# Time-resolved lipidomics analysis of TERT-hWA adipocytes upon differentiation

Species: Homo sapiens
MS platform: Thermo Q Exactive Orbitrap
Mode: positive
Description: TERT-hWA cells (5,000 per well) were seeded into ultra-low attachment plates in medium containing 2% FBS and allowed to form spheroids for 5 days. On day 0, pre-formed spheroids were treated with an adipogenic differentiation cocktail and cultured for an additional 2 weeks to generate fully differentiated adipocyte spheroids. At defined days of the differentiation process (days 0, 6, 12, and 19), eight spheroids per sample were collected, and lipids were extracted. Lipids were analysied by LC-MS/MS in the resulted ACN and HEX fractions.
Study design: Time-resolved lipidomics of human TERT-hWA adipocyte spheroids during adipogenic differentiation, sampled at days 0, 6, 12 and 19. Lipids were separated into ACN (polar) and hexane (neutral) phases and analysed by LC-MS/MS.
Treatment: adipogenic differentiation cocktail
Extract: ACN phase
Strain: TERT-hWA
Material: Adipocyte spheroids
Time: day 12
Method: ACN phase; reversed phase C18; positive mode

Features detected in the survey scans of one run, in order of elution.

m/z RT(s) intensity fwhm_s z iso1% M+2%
280.8990 2001 1.1e4 41 - - -
358.2234 2001 1.1e4 96 - - -
482.8031 2001 1.0e4 30 - - -
612.8242 2004 1.0e4 38 - - -
283.8674 2004 9.6e3 74 - - -
282.1921 2004 8.9e3 30 - - -
354.9370 2004 8.8e3 25 - - -
594.7167 2004 7.9e3 16 - - -
376.2707 2007 1.0e4 36 - - -
251.9408 2007 8.6e3 30 - - -
442.8836 2007 8.3e3 19 - - -
402.9035 2010 1.9e4 71 - - -
258.9302 2010 1.4e4 57 - - -
408.8599 2010 1.2e4 30 - - -
636.7042 2010 1.1e4 33 - - -
257.1750 2010 8.3e3 25 - - -
704.6491 2012 1.3e4 60 - - -
622.7387 2012 1.3e4 76 - - -
624.7334 2012 1.1e4 38 - - -
688.6827 2012 8.9e3 57 - - -
389.9468 2015 9.8e3 33 - - -
372.2393 2015 8.0e3 33 - - -
348.8370 2015 7.5e3 19 - - -
315.9088 2018 1.1e4 85 - - -
329.8889 2018 1.0e4 52 - - -
476.3081 2018 9.8e3 22 - - -
342.2648 2018 9.1e3 30 - - -
498.7833 2020 1.4e4 85 - - -
409.8494 2020 1.1e4 71 - - -
338.2183 2020 8.4e3 30 - - -
306.2644 2020 7.9e3 19 - - -
279.0330 2023 1.7e4 96 - - -
726.6317 2023 1.3e4 57 - - -
634.7579 2023 1.1e4 82 - - -
491.8122 2023 1.0e4 22 - - -
455.8031 2023 9.4e3 14 - - -
298.2468 2023 8.6e3 22 - - -
388.3431 2023 8.4e3 22 - - -
370.8193 2026 1.1e4 30 - - -
341.8622 2026 8.9e3 30 - - -
316.9293 2026 8.5e3 33 - - -
342.9634 2029 1.2e4 63 - - -
526.7673 2029 9.8e3 60 - - -
338.9246 2031 1.9e4 93 - - -
292.9428 2031 1.4e4 74 - - -
329.3253 2031 8.9e3 60 - - -
255.9448 2031 8.6e3 27 - - -
660.6846 2034 1.1e4 60 - - -
376.8214 2034 1.1e4 63 - - -
638.7022 2034 1.1e4 55 - - -
276.2331 2034 1.0e4 66 - - -
504.7459 2034 9.2e3 35 - - -
414.7759 2034 8.8e3 38 - - -
394.8317 2034 7.7e3 35 - - -
416.9076 2037 1.2e4 63 - - -
280.1758 2037 9.5e3 60 - - -
439.8301 2040 1.6e4 93 - - -
582.7432 2040 1.2e4 79 - - -
556.7079 2040 1.1e4 82 - - -
455.8025 2040 1.1e4 33 - - -
514.7555 2040 1.1e4 60 - - -
260.0020 2040 1.0e4 68 - - -
296.8748 2040 1.0e4 57 - - -
428.7974 2040 9.6e3 82 - - -
418.2451 2040 9.2e3 85 - - -
334.2597 2040 7.3e3 19 - - -
360.9062 2042 1.0e4 74 - - -
307.2475 2042 1.0e4 57 - - -
428.7786 2042 9.8e3 52 - - -
370.8188 2042 9.5e3 19 - - -
696.7883 2045 1.0e4 66 - - -
578.6903 2045 1.0e4 71 - - -
282.1708 2045 1.0e4 104 - - -
516.6994 2045 9.1e3 13 - - -
276.1448 2045 8.7e3 24 - - -
338.2546 2045 8.6e3 60 - - -
337.8907 2048 8.1e3 27 - - -
550.7848 2050 1.2e4 55 - - -
433.8200 2050 1.2e4 79 - - -
325.8971 2050 1.0e4 93 - - -
256.2641 2050 1.0e4 33 - - -
341.8619 2050 9.2e3 19 - - -
302.2695 2053 1.1e4 24 - - -
388.2344 2053 9.5e3 24 - - -
594.7151 2053 8.5e3 13 - - -
702.7448 2056 1.4e4 82 - - -
257.2118 2056 9.1e3 52 - - -
394.3540 2056 8.5e3 27 - - -
356.2438 2059 1.0e4 52 - - -
347.9657 2061 1.1e4 79 - - -
453.8011 2061 1.1e4 63 - - -
262.2019 2061 9.6e3 49 - - -
770.7931 2061 9.1e3 14 - - -
313.2364 2064 9.5e3 14 - - -
302.8997 2064 8.3e3 22 - - -
378.2134 2067 1.2e4 104 - - -
265.1439 2067 1.2e4 57 - - -
304.3003 2067 1.1e4 33 - - -
650.7309 2067 9.9e3 24 - - -
390.2858 2067 9.5e3 25 - - -
428.7781 2070 1.0e4 25 - - -
698.7339 2070 1.0e4 52 - - -
338.2334 2070 9.9e3 19 - - -
396.3330 2072 8.7e3 19 - - -
379.2528 2075 1.1e4 33 - - -
418.2809 2075 9.7e3 25 - - -
538.1645 2075 9.1e3 17 - - -
369.3118 2081 1.0e4 38 - - -
570.7699 2083 1.2e4 22 - - -
476.3079 2086 1.1e4 46 - - -
